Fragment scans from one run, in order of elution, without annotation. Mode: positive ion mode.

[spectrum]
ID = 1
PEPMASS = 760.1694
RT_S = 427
  184.073 <100%>
  185.075 <6%>
  618.553 <11%>
  619.553 <18%>

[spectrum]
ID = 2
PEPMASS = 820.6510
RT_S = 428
  393.336 <7%>
  679.564 <100%>
  762.598 <11%>

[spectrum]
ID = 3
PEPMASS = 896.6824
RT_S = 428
  184.072 <15%>
  755.605 <4%>
  812.599 <6%>
  813.619 <100%>
  838.633 <89%>
  896.684 <28%>

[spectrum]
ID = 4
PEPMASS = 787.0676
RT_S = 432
  124.998 <3%>
  184.073 <100%>
  185.078 <11%>

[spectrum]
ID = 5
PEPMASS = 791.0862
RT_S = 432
  125.000 <5%>
  184.073 <100%>
  185.076 <32%>
  186.078 <14%>

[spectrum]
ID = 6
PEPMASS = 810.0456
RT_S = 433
  146.982 <9%>
  184.073 <33%>
  605.551 <20%>
  627.531 <62%>
  668.570 <8%>
  751.522 <98%>
  788.615 <100%>
  789.597 <3%>
  789.633 <8%>
  790.621 <5%>

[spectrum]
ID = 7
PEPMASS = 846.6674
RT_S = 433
  184.073 <10%>
  705.578 <11%>
  788.615 <100%>
  846.658 <26%>

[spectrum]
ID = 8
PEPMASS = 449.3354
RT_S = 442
  59.064 <65%>
  162.951 <3%>
  263.136 <3%>
  366.241 <5%>
  410.306 <3%>
  419.316 <12%>
  449.341 <100%>

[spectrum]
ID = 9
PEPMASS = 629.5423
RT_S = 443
  267.258 <1%>
  339.289 <3%>
  341.300 <13%>
  611.554 <1%>
  627.535 <1%>
  629.549 <100%>

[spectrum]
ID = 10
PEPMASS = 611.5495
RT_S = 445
  310.247 <8%>
  311.250 <9%>
  312.255 <4%>
  339.288 <17%>
  340.293 <42%>
  341.296 <48%>
  342.299 <27%>
  575.499 <5%>
  576.495 <100%>
  594.502 <9%>

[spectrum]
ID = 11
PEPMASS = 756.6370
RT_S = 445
  184.073 <4%>
  236.236 <23%>
  264.269 <5%>
  558.557 <11%>
  576.569 <45%>
  594.583 <6%>
  615.534 <13%>
  631.568 <3%>
  738.623 <100%>
  756.629 <51%>

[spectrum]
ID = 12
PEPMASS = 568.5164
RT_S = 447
  285.242 <16%>
  286.246 <16%>
  311.259 <10%>
  312.262 <11%>
  313.271 <14%>
  314.276 <19%>
  339.291 <13%>
  340.295 <16%>
  550.492 <100%>
  550.546 <32%>

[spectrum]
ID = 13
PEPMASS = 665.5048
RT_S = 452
  440.206 <14%>
  441.208 <16%>
  495.267 <10%>
  496.267 <50%>
  497.272 <64%>
  551.328 <5%>
  552.329 <36%>
  553.336 <74%>
  608.393 <23%>
  609.395 <100%>

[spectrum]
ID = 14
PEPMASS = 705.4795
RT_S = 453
  184.075 <22%>
  313.272 <42%>
  314.278 <34%>
  392.293 <19%>
  393.294 <18%>
  551.327 <4%>
  564.544 <23%>
  670.564 <5%>
  687.557 <5%>
  705.486 <100%>

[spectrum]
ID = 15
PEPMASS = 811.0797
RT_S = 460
  184.073 <41%>
  626.587 <15%>
  627.584 <68%>
  628.599 <16%>
  630.610 <18%>
  669.573 <18%>
  670.581 <24%>
  750.580 <17%>
  751.581 <100%>
  752.585 <22%>

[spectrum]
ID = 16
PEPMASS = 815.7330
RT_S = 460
  125.000 <3%>
  184.073 <100%>
  185.077 <40%>
  186.078 <16%>
  797.679 <11%>
  813.078 <6%>

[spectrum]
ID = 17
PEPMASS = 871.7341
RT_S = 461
  184.073 <16%>
  813.681 <100%>
  871.735 <17%>

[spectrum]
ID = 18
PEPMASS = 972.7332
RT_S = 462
  264.270 <10%>
  612.606 <10%>
  630.614 <75%>
  648.625 <11%>
  954.716 <95%>
  972.729 <100%>

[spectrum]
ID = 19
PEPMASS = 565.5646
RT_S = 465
  281.298 <8%>
  282.274 <14%>
  282.288 <8%>
  299.306 <5%>
  309.321 <7%>
  309.339 <4%>
  310.313 <25%>
  327.320 <2%>
  327.337 <10%>
  565.559 <100%>

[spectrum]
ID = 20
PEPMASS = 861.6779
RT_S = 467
  678.615 <11%>
  802.601 <20%>
  803.628 <1%>
  842.661 <1%>
  861.677 <100%>

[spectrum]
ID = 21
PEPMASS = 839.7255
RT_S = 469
  184.073 <83%>
  655.609 <9%>
  656.621 <38%>
  779.603 <14%>
  780.612 <100%>
  821.682 <4%>
  837.009 <6%>

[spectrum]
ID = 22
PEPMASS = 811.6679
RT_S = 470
  264.268 <5%>
  265.272 <4%>
  613.605 <5%>
  628.598 <9%>
  630.614 <3%>
  631.619 <15%>
  649.630 <2%>
  752.590 <20%>
  793.673 <38%>
  811.666 <100%>

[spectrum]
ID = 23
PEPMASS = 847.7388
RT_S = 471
  184.073 <17%>
  662.618 <5%>
  706.602 <5%>
  760.581 <4%>
  789.610 <10%>
  789.675 <100%>
  847.729 <17%>

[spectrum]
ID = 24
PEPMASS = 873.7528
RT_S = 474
  184.074 <16%>
  688.631 <22%>
  786.577 <4%>
  786.608 <3%>
  813.545 <3%>
  814.592 <7%>
  815.695 <100%>
  873.761 <15%>

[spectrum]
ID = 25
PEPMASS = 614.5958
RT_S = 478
  313.273 <32%>
  314.277 <50%>
  315.280 <34%>
  339.290 <25%>
  340.293 <48%>
  341.296 <38%>
  577.519 <5%>
  578.521 <7%>
  579.523 <100%>
  597.534 <13%>

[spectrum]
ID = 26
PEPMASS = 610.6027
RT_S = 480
  265.254 <5%>
  270.245 <4%>
  311.258 <36%>
  313.277 <13%>
  337.279 <5%>
  339.289 <57%>
  341.305 <16%>
  575.504 <100%>
  593.509 <10%>
  610.600 <9%>

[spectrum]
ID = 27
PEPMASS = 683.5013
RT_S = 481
  355.068 <2%>
  384.305 <2%>
  397.363 <3%>
  554.358 <2%>
  609.395 <3%>
  610.399 <4%>
  627.547 <2%>
  648.551 <1%>
  666.456 <14%>
  683.495 <100%>

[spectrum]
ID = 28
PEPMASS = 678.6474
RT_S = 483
  59.063 <12%>
  339.288 <4%>
  340.294 <10%>
  341.299 <4%>
  379.312 <5%>
  643.554 <17%>
  661.448 <4%>
  661.555 <12%>
  661.581 <12%>
  678.650 <100%>

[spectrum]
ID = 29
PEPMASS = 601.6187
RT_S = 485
  313.272 <24%>
  314.277 <26%>
  327.289 <23%>
  328.293 <26%>
  566.522 <100%>
  584.534 <7%>

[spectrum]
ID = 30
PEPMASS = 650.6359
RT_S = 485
  264.268 <5%>
  271.243 <9%>
  289.253 <14%>
  327.290 <100%>
  339.291 <11%>
  363.289 <17%>
  615.532 <83%>
  632.632 <36%>
  633.544 <25%>
  650.641 <22%>

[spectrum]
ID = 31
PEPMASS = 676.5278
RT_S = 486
  197.081 <4%>
  285.259 <9%>
  303.268 <17%>
  325.274 <7%>
  339.290 <96%>
  377.306 <69%>
  391.317 <5%>
  641.549 <100%>
  659.495 <3%>
  659.560 <91%>

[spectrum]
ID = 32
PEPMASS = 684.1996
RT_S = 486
  207.031 <2%>
  221.084 <4%>
  266.996 <2%>
  281.053 <3%>
  341.018 <16%>
  355.069 <9%>
  400.979 <2%>
  429.090 <25%>
  489.052 <1%>
  684.202 <100%>

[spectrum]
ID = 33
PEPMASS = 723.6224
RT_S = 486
  325.206 <4%>
  495.263 <11%>
  551.325 <15%>
  607.386 <23%>
  663.449 <100%>
  664.490 <3%>
  723.624 <21%>

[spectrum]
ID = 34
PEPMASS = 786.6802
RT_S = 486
  184.074 <100%>
  606.619 <35%>
  624.624 <67%>
  784.096 <4%>

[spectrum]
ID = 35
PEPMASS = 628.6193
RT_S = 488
  262.253 <30%>
  327.289 <11%>
  328.293 <21%>
  329.295 <16%>
  339.290 <10%>
  340.291 <23%>
  341.295 <14%>
  593.541 <100%>
  610.591 <9%>
  611.548 <7%>

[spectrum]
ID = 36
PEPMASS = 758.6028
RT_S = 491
  184.073 <7%>
  311.256 <3%>
  335.332 <1%>
  339.288 <20%>
  420.323 <12%>
  448.355 <3%>
  462.298 <1%>
  617.586 <7%>
  629.554 <1%>
  758.595 <100%>

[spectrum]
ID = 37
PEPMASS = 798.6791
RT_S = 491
  184.073 <3%>
  250.251 <11%>
  264.267 <8%>
  391.286 <5%>
  600.606 <12%>
  618.615 <42%>
  636.629 <6%>
  657.577 <3%>
  780.667 <100%>
  798.674 <93%>

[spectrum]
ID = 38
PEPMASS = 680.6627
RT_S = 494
  439.207 <4%>
  495.266 <21%>
  551.327 <25%>
  607.390 <33%>
  663.453 <100%>
  680.665 <9%>

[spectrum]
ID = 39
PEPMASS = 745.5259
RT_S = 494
  321.209 <16%>
  347.226 <45%>
  373.245 <5%>
  403.251 <14%>
  463.313 <4%>
  603.523 <7%>
  604.537 <63%>
  646.598 <4%>
  685.435 <6%>
  685.503 <100%>

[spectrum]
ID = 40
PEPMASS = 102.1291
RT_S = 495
  58.067 <3%>
  60.047 <79%>
  60.082 <29%>
  74.098 <3%>
  102.129 <100%>

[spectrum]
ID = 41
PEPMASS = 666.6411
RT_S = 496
  339.288 <5%>
  340.292 <8%>
  341.298 <7%>
  342.307 <4%>
  365.299 <4%>
  366.307 <4%>
  367.293 <8%>
  395.313 <4%>
  631.555 <100%>
  649.565 <18%>

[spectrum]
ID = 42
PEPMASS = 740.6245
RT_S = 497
  339.292 <15%>
  365.308 <4%>
  367.302 <8%>
  441.327 <9%>
  441.352 <5%>
  599.508 <6%>
  658.533 <4%>
  705.589 <43%>
  723.594 <53%>
  740.617 <100%>

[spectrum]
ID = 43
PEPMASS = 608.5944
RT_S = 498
  236.238 <23%>
  250.252 <11%>
  254.248 <4%>
  339.294 <4%>
  560.569 <3%>
  572.567 <5%>
  590.582 <100%>
  608.597 <24%>

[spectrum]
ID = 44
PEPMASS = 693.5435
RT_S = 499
  339.292 <11%>
  340.293 <26%>
  341.295 <22%>
  342.299 <10%>
  392.320 <12%>
  393.326 <21%>
  394.330 <12%>
  658.574 <67%>
  676.585 <65%>
  693.542 <100%>

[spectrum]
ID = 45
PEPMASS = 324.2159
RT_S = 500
  139.018 <14%>
  149.022 <62%>
  181.103 <4%>
  205.084 <26%>
  223.111 <4%>
  223.141 <6%>
  279.094 <5%>
  279.161 <64%>
  282.174 <18%>
  324.220 <100%>

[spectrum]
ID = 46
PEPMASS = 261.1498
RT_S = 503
  98.975 <100%>
  99.982 <41%>
  139.999 <29%>
  140.007 <32%>
  141.005 <16%>
  159.005 <23%>
  159.033 <23%>
  159.999 <43%>

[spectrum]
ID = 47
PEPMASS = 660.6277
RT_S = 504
  262.253 <4%>
  276.268 <26%>
  294.277 <5%>
  612.604 <4%>
  624.605 <12%>
  642.615 <100%>
  660.622 <66%>

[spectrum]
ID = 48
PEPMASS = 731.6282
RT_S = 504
  59.063 <8%>
  184.074 <6%>
  331.231 <2%>
  612.619 <3%>
  629.527 <2%>
  630.613 <25%>
  671.526 <4%>
  671.612 <3%>
  696.585 <3%>
  731.625 <100%>

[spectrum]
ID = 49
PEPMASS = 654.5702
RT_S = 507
  355.285 <35%>
  381.300 <64%>
  383.314 <87%>
  409.329 <36%>
  549.487 <100%>
  606.638 <8%>
  618.619 <7%>
  619.562 <19%>
  636.629 <48%>
  637.294 <7%>

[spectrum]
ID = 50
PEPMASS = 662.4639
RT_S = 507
  271.238 <9%>
  289.250 <9%>
  337.279 <8%>
  339.289 <56%>
  341.304 <28%>
  363.296 <8%>
  627.527 <28%>
  644.572 <29%>
  644.636 <100%>
  645.542 <23%>

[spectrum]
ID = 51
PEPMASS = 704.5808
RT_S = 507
  184.071 <4%>
  339.292 <9%>
  381.297 <11%>
  405.334 <9%>
  435.344 <6%>
  669.577 <13%>
  687.549 <4%>
  687.586 <9%>
  687.614 <4%>
  704.584 <100%>

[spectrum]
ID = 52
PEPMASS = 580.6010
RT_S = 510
  240.269 <10%>
  268.301 <12%>
  281.249 <5%>
  301.141 <40%>
  302.145 <42%>
  312.330 <5%>
  340.354 <4%>
  562.589 <19%>
  563.513 <3%>
  580.597 <100%>

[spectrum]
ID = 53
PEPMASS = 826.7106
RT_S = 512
  264.269 <4%>
  278.284 <12%>
  292.301 <4%>
  628.640 <12%>
  646.647 <46%>
  664.656 <6%>
  808.699 <100%>
  826.703 <69%>

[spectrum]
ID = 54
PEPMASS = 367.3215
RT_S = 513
  88.113 <48%>
  89.115 <18%>
  121.103 <2%>
  280.097 <2%>
  293.284 <2%>
  322.311 <4%>
  367.319 <100%>

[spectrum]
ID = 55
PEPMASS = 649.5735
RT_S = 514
  262.252 <18%>
  263.256 <13%>
  264.268 <4%>
  265.270 <4%>
  367.321 <3%>
  613.610 <11%>
  631.619 <100%>

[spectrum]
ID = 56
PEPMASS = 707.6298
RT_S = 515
  59.063 <100%>
  407.316 <38%>
  408.320 <46%>
  409.330 <51%>
  410.335 <66%>
  601.519 <20%>
  602.517 <94%>
  630.620 <34%>
  644.635 <60%>
  690.589 <21%>

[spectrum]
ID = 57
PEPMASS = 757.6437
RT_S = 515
  221.083 <33%>
  281.051 <56%>
  341.018 <34%>
  355.069 <61%>
  503.105 <43%>
  503.119 <34%>
  524.475 <100%>
  672.561 <57%>
  672.611 <36%>
  699.569 <38%>

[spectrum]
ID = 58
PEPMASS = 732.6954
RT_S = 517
  59.064 <5%>
  184.073 <33%>
  591.514 <2%>
  591.540 <2%>
  591.603 <3%>
  631.624 <5%>
  672.613 <4%>
  697.596 <6%>
  715.617 <4%>
  732.695 <100%>

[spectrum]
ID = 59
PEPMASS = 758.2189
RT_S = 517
  184.074 <4%>
  221.087 <2%>
  281.051 <11%>
  341.021 <6%>
  355.071 <4%>
  415.036 <5%>
  429.090 <8%>
  503.108 <11%>
  673.614 <2%>
  758.217 <100%>

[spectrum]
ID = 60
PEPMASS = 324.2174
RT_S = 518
  149.024 <63%>
  205.085 <27%>
  223.109 <5%>
  241.140 <3%>
  279.164 <62%>
  282.183 <2%>
  307.171 <2%>
  307.241 <5%>
  324.217 <100%>

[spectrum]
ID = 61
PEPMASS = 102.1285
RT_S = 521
  58.068 <5%>
  60.047 <84%>
  60.084 <29%>
  74.098 <3%>
  102.128 <100%>

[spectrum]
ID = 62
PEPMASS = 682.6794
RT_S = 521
  59.062 <6%>
  340.292 <6%>
  496.269 <9%>
  553.341 <6%>
  609.398 <15%>
  619.611 <8%>
  647.587 <31%>
  665.463 <60%>
  665.588 <21%>
  682.674 <100%>

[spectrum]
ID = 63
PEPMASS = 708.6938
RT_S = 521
  59.063 <6%>
  387.369 <2%>
  411.333 <2%>
  495.264 <2%>
  603.536 <3%>
  607.377 <3%>
  650.643 <2%>
  663.456 <6%>
  691.498 <1%>
  708.690 <100%>

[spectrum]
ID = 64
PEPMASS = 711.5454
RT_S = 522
  59.063 <2%>
  88.113 <4%>
  383.333 <2%>
  429.296 <2%>
  624.630 <4%>
  709.350 <2%>
  711.545 <100%>

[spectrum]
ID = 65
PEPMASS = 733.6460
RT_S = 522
  59.063 <84%>
  184.072 <100%>
  185.077 <27%>
  409.325 <18%>
  434.345 <25%>
  628.517 <21%>
  628.543 <34%>
  632.627 <46%>
  716.590 <46%>
  731.323 <19%>

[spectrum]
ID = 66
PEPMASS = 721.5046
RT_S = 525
  59.063 <4%>
  341.291 <2%>
  423.374 <1%>
  424.364 <2%>
  676.649 <1%>
  684.615 <2%>
  686.601 <7%>
  686.626 <3%>
  704.615 <9%>
  721.501 <100%>

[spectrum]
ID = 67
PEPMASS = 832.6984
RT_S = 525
  533.421 <7%>
  547.475 <5%>
  549.485 <6%>
  561.452 <7%>
  563.464 <12%>
  573.484 <6%>
  575.503 <9%>
  691.647 <26%>
  797.665 <13%>
  832.693 <100%>

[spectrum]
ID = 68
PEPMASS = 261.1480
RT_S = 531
  98.976 <100%>
  99.979 <41%>
  141.006 <52%>
  159.000 <62%>
  160.005 <27%>
  160.036 <34%>
  174.105 <29%>
  201.068 <31%>

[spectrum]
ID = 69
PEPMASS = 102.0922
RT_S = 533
  57.072 <3%>
  58.067 <12%>
  60.047 <100%>
  60.084 <78%>
  74.098 <9%>
  102.092 <50%>

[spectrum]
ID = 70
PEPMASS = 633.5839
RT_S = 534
  252.267 <10%>
  253.272 <7%>
  264.268 <100%>
  265.271 <78%>
  282.279 <17%>
  283.283 <12%>
  369.391 <3%>
  603.626 <11%>
  615.625 <48%>
  631.621 <4%>

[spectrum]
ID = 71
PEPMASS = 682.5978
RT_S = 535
  383.314 <30%>
  409.332 <32%>
  411.344 <7%>
  497.270 <7%>
  577.519 <39%>
  609.390 <9%>
  647.597 <16%>
  664.657 <16%>
  665.460 <43%>
  682.592 <100%>

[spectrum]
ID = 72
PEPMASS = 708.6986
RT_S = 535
  59.063 <5%>
  265.251 <4%>
  409.330 <100%>
  603.532 <61%>
  691.585 <4%>

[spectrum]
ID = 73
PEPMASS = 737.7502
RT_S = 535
  88.113 <25%>
  264.268 <3%>
  614.625 <2%>
  632.629 <20%>
  650.642 <9%>
  702.574 <2%>
  720.512 <2%>
  720.607 <1%>
  735.399 <1%>
  737.745 <100%>

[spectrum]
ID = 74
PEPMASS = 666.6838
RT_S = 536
  59.065 <5%>
  339.285 <28%>
  342.309 <9%>
  367.318 <23%>
  610.401 <5%>
  631.560 <100%>
  648.633 <10%>
  648.652 <18%>
  649.569 <11%>
  649.608 <8%>

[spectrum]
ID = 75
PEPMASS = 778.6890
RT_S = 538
  88.113 <7%>
  193.013 <6%>
  221.047 <18%>
  237.040 <6%>
  461.284 <8%>
  473.330 <27%>
  725.602 <22%>
  743.620 <100%>
  761.616 <6%>
  761.651 <6%>

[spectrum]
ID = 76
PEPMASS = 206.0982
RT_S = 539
  64.927 <11%>
  119.027 <23%>
  122.034 <15%>
  145.083 <11%>
  149.019 <70%>
  150.027 <100%>
  164.116 <19%>
  164.952 <25%>
  171.099 <23%>
  206.095 <9%>

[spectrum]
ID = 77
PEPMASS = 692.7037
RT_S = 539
  59.062 <7%>
  301.139 <13%>
  302.146 <10%>
  369.334 <6%>
  413.265 <26%>
  414.267 <43%>
  577.517 <13%>
  657.577 <13%>
  674.673 <18%>
  692.699 <100%>

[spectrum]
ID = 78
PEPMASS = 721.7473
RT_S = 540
  339.289 <15%>
  340.291 <13%>
  397.275 <8%>
  421.367 <12%>
  422.371 <18%>
  450.402 <4%>
  686.615 <100%>
  704.625 <16%>
  721.749 <4%>

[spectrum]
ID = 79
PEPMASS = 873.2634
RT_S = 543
  59.063 <5%>
  184.072 <6%>
  573.499 <1%>
  575.475 <1%>
  786.581 <2%>
  837.692 <2%>
  838.726 <2%>
  870.463 <1%>
  870.490 <1%>
  873.262 <100%>

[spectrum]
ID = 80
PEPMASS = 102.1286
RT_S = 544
  57.073 <2%>
  58.068 <5%>
  60.048 <63%>
  60.084 <26%>
  74.098 <4%>
  84.084 <2%>
  102.129 <100%>

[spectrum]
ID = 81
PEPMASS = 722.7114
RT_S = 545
  59.063 <4%>
  423.348 <100%>
  451.382 <4%>
  522.518 <4%>
  603.531 <53%>
  687.621 <15%>
  705.626 <8%>

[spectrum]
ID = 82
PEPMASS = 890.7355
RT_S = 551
  547.470 <3%>
  573.487 <39%>
  575.502 <38%>
  591.493 <4%>
  601.518 <41%>
  603.532 <16%>
  605.540 <3%>
  837.731 <8%>
  855.741 <100%>
  873.748 <13%>

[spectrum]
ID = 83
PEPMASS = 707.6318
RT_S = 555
  321.332 <5%>
  383.333 <9%>
  384.330 <11%>
  407.366 <4%>
  425.369 <14%>
  429.240 <9%>
  680.613 <8%>
  689.635 <10%>
  689.693 <29%>
  707.626 <100%>

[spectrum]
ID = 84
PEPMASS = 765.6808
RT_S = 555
  59.063 <19%>
  88.113 <46%>
  102.128 <16%>
  292.298 <12%>
  580.517 <16%>
  624.526 <10%>
  660.658 <26%>
  678.674 <20%>
  680.627 <100%>
  683.615 <26%>

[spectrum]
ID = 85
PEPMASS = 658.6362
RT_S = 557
  360.351 <15%>
  640.628 <100%>
  658.644 <24%>

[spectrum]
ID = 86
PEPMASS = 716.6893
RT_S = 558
  59.064 <80%>
  356.976 <7%>
  370.363 <15%>
  385.008 <10%>
  575.499 <100%>
  601.498 <6%>
  601.517 <31%>
  699.542 <10%>
  699.580 <50%>
  699.614 <20%>

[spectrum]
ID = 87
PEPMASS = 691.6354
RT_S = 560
  301.141 <37%>
  383.331 <3%>
  409.383 <4%>
  413.265 <100%>

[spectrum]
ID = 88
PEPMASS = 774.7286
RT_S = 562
  236.236 <2%>
  264.268 <3%>
  502.497 <3%>
  504.507 <3%>
  505.421 <8%>
  522.522 <42%>
  540.528 <5%>
  756.719 <41%>
  757.649 <3%>
  774.725 <100%>

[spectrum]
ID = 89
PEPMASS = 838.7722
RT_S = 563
  523.468 <16%>
  549.485 <19%>
  551.501 <59%>
  565.479 <100%>
  577.516 <47%>
  593.510 <17%>
  605.552 <19%>
  761.505 <10%>
  773.533 <9%>
  821.713 <16%>

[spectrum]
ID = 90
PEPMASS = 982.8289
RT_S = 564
  603.523 <3%>
  627.528 <2%>
  704.664 <2%>
  704.685 <2%>
  881.760 <2%>
  897.751 <16%>
  922.723 <2%>
  924.730 <3%>
  924.772 <4%>
  982.814 <100%>

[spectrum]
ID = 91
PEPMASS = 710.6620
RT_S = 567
  299.256 <6%>
  313.271 <5%>
  339.290 <13%>
  411.384 <18%>
  437.397 <8%>
  439.407 <4%>
  451.413 <8%>
  675.623 <100%>
  693.630 <8%>
  710.659 <54%>

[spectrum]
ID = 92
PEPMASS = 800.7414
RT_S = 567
  264.268 <4%>
  494.491 <6%>
  500.479 <5%>
  502.495 <4%>
  518.490 <5%>
  522.521 <8%>
  531.438 <10%>
  548.533 <4%>
  782.734 <48%>
  800.740 <100%>

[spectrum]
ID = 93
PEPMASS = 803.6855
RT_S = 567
  59.064 <4%>
  413.266 <37%>
  520.504 <3%>
  521.512 <4%>
  522.523 <3%>
  562.491 <4%>
  743.623 <2%>
  785.750 <5%>
  786.684 <2%>
  803.681 <100%>

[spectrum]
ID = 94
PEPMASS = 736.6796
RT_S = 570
  325.274 <3%>
  339.288 <15%>
  437.401 <21%>
  451.413 <9%>
  701.637 <100%>
  719.585 <4%>
  719.652 <7%>
  736.674 <46%>

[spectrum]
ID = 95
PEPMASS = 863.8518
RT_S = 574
  549.487 <4%>
  550.488 <7%>
  563.462 <14%>
  564.463 <41%>
  577.513 <5%>
  578.518 <5%>
  603.530 <38%>
  604.534 <100%>
  846.728 <8%>
  863.846 <32%>

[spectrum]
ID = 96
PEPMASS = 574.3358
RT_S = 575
  149.023 <47%>
  205.085 <37%>
  279.159 <100%>
  296.184 <5%>

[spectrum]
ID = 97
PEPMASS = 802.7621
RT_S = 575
  264.267 <8%>
  502.496 <8%>
  520.508 <13%>
  522.522 <25%>
  531.439 <8%>
  533.453 <14%>
  540.531 <9%>
  547.470 <9%>
  784.752 <52%>
  802.755 <100%>

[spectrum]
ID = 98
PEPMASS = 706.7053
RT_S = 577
  292.302 <7%>
  320.334 <15%>
  404.426 <4%>
  670.694 <8%>
  688.691 <100%>
  706.703 <30%>

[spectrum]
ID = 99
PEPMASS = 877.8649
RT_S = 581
  564.499 <12%>
  575.506 <17%>
  577.517 <53%>
  578.519 <48%>
  592.522 <11%>
  603.533 <16%>
  604.539 <22%>
  605.542 <17%>
  795.646 <100%>
  877.860 <97%>

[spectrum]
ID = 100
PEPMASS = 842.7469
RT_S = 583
  519.437 <20%>
  543.438 <27%>
  545.455 <69%>
  547.468 <33%>
  571.469 <52%>
  572.475 <18%>
  573.485 <100%>
  599.502 <32%>
  601.517 <41%>
  825.693 <57%>

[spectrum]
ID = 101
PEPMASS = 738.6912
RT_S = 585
  313.272 <7%>
  327.284 <6%>
  339.290 <19%>
  439.415 <27%>
  451.416 <8%>
  493.423 <7%>
  495.432 <8%>
  703.653 <100%>
  721.652 <9%>
  738.685 <100%>

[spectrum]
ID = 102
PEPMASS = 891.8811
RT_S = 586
  88.113 <14%>
  577.517 <5%>
  578.518 <8%>
  591.496 <5%>
  592.499 <8%>
  603.536 <5%>
  604.534 <12%>
  804.774 <12%>
  874.745 <5%>
  891.879 <100%>

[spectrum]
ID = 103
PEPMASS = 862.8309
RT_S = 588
  88.113 <55%>
  523.473 <7%>
  549.485 <12%>
  551.502 <7%>
  563.469 <8%>
  563.514 <6%>
  575.501 <100%>
  577.515 <37%>
  603.532 <70%>
  845.756 <9%>

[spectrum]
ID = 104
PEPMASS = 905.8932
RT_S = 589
  102.128 <14%>
  429.086 <7%>
  559.473 <9%>
  560.473 <16%>
  604.535 <7%>
  606.518 <12%>
  636.508 <8%>
  823.668 <9%>
  847.680 <14%>
  905.891 <100%>

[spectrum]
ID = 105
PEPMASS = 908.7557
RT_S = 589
  575.503 <31%>
  577.519 <35%>
  591.532 <100%>
  603.535 <32%>
  607.526 <32%>
  608.531 <44%>
  609.526 <66%>
  619.559 <71%>
  848.631 <44%>
  891.798 <59%>

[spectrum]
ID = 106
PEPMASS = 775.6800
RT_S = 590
  184.073 <2%>
  493.421 <18%>
  521.453 <25%>
  547.449 <2%>
  547.470 <6%>
  549.486 <8%>
  575.502 <11%>
  603.538 <5%>
  757.767 <3%>
  775.677 <100%>

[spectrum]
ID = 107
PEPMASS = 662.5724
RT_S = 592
  171.123 <10%>
  177.129 <10%>
  191.188 <14%>
  273.256 <4%>
  339.292 <54%>
  380.331 <5%>
  476.215 <17%>
  627.536 <70%>
  644.392 <26%>
  662.581 <100%>

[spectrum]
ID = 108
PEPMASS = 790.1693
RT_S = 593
  184.075 <11%>
  493.424 <16%>
  509.456 <17%>
  517.415 <10%>
  519.433 <34%>
  521.454 <100%>
  545.461 <10%>
  547.477 <23%>
  549.480 <15%>
  605.542 <24%>

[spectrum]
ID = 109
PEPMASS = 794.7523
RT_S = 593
  494.428 <52%>
  495.432 <52%>
  521.452 <51%>
  522.458 <97%>
  523.462 <100%>
  548.474 <39%>
  549.479 <60%>
  550.490 <49%>
  551.493 <63%>
  577.509 <45%>

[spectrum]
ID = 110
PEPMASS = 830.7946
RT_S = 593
  507.440 <32%>
  521.457 <22%>
  531.440 <32%>
  533.455 <21%>
  545.455 <22%>
  559.471 <45%>
  561.486 <100%>
  573.486 <20%>
  575.502 <56%>
  813.691 <19%>

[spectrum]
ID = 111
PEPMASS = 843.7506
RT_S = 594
  520.443 <20%>
  544.443 <14%>
  545.456 <19%>
  546.459 <34%>
  572.475 <29%>
  573.487 <53%>
  574.490 <100%>
  575.502 <14%>
  576.505 <29%>
  826.699 <24%>

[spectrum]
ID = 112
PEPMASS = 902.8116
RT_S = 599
  88.113 <5%>
  102.129 <13%>
  563.500 <3%>
  575.501 <1%>
  577.518 <3%>
  589.520 <2%>
  591.527 <1%>
  603.531 <12%>
  629.513 <2%>
  902.803 <100%>

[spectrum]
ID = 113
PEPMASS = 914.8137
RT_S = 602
  88.113 <29%>
  339.286 <5%>
  575.503 <2%>
  601.511 <6%>
  603.532 <36%>
  615.493 <5%>
  627.533 <3%>
  879.738 <3%>
  897.744 <11%>
  914.804 <100%>

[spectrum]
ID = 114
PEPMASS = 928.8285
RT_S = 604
  88.113 <6%>
  102.128 <27%>
  577.515 <3%>
  589.515 <1%>
  603.528 <3%>
  617.540 <2%>
  629.541 <5%>
  899.698 <2%>
  928.820 <100%>

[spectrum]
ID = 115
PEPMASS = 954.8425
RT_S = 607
  88.114 <1%>
  102.129 <16%>
  575.502 <2%>
  589.527 <2%>
  603.527 <6%>
  629.554 <2%>
  655.554 <1%>
  672.490 <1%>
  937.779 <1%>
  954.834 <100%>

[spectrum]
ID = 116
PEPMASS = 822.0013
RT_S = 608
  521.453 <58%>
  522.457 <81%>
  547.470 <30%>
  548.473 <52%>
  549.484 <69%>
  550.487 <100%>
  575.501 <34%>
  576.503 <65%>
  578.519 <43%>
  604.535 <32%>

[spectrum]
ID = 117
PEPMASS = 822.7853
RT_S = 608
  521.454 <29%>
  522.458 <74%>
  523.461 <74%>
  548.474 <37%>
  549.480 <67%>
  550.489 <93%>
  551.492 <100%>
  576.505 <44%>
  577.509 <62%>
  579.523 <33%>

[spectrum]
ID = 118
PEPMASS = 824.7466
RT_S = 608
  523.462 <10%>
  524.467 <9%>
  525.468 <7%>
  550.487 <10%>
  551.490 <15%>
  552.493 <16%>
  553.496 <10%>
  578.510 <8%>
  579.516 <7%>
  824.749 <100%>

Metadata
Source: Homo sapiens
Treatment: oleic acid 200 uM
Method: positive mode QTOF lipidomics
Strain: HuH-7 Lok
Medium: delipidated serum DMEM
Time: 24 h
Material: cultured hepatoma cells
Genotype: GCKR P446L overexpression
Project: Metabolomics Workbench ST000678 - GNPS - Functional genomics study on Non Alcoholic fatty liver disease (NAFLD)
